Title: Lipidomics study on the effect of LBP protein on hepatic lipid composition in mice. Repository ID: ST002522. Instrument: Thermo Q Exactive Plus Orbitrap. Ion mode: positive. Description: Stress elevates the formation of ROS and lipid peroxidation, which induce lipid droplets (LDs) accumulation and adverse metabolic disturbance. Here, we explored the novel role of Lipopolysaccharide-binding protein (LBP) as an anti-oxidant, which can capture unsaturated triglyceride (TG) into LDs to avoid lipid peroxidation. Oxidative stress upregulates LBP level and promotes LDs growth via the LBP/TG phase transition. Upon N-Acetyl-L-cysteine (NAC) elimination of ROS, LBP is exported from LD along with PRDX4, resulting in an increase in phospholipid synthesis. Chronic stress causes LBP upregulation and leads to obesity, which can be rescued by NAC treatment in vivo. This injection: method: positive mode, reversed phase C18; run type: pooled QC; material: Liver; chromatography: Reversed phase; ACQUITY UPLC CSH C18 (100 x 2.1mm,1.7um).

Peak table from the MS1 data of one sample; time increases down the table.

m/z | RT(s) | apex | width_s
356.2574 | 77 | 1.9e6 | 11
644.4545 | 77 | 6.4e5 | 6
313.2385 | 77 | 3.7e5 | 79
316.2861 | 78 | 1.3e6 | 9
354.2418 | 78 | 9.7e5 | 12
518.4078 | 78 | 5.0e5 | 45
334.2155 | 79 | 3.3e6 | 20
256.2647 | 79 | 1.4e6 | 13
332.1997 | 79 | 6.1e5 | 14
286.3114 | 81 | 1.6e6 | 9
361.2750 | 82 | 1.5e6 | 12
244.2645 | 82 | 1.3e6 | 14
621.3065 | 82 | 1.2e6 | 12
294.2439 | 82 | 7.7e5 | 19
218.1548 | 82 | 5.3e5 | 9
272.2597 | 83 | 4.1e6 | 10
254.2487 | 83 | 1.1e6 | 12
580.2823 | 83 | 7.4e5 | 9
570.2851 | 83 | 6.7e5 | 17
638.3336 | 83 | 4.3e5 | 12
643.2889 | 84 | 4.5e5 | 10
603.2960 | 84 | 4.4e5 | 11
659.2617 | 84 | 3.4e5 | 9
336.2310 | 86 | 4.6e6 | 14
304.2857 | 86 | 7.7e5 | 11
546.2849 | 87 | 9.3e5 | 16
500.2792 | 87 | 7.9e5 | 12
390.3591 | 89 | 9.1e5 | 11
435.1587 | 89 | 3.6e5 | 11
290.2851 | 89 | 3.5e5 | 12
346.3328 | 90 | 4.2e6 | 9
320.2571 | 90 | 2.6e6 | 13
280.2645 | 90 | 2.5e6 | 19
343.3332 | 90 | 1.0e6 | 16
368.3151 | 90 | 5.3e5 | 8
620.4395 | 90 | 4.6e5 | 11
263.2381 | 90 | 4.2e5 | 39
492.3110 | 90 | 3.5e5 | 13
302.3064 | 91 | 1.1e7 | 10
518.3265 | 91 | 3.7e6 | 14
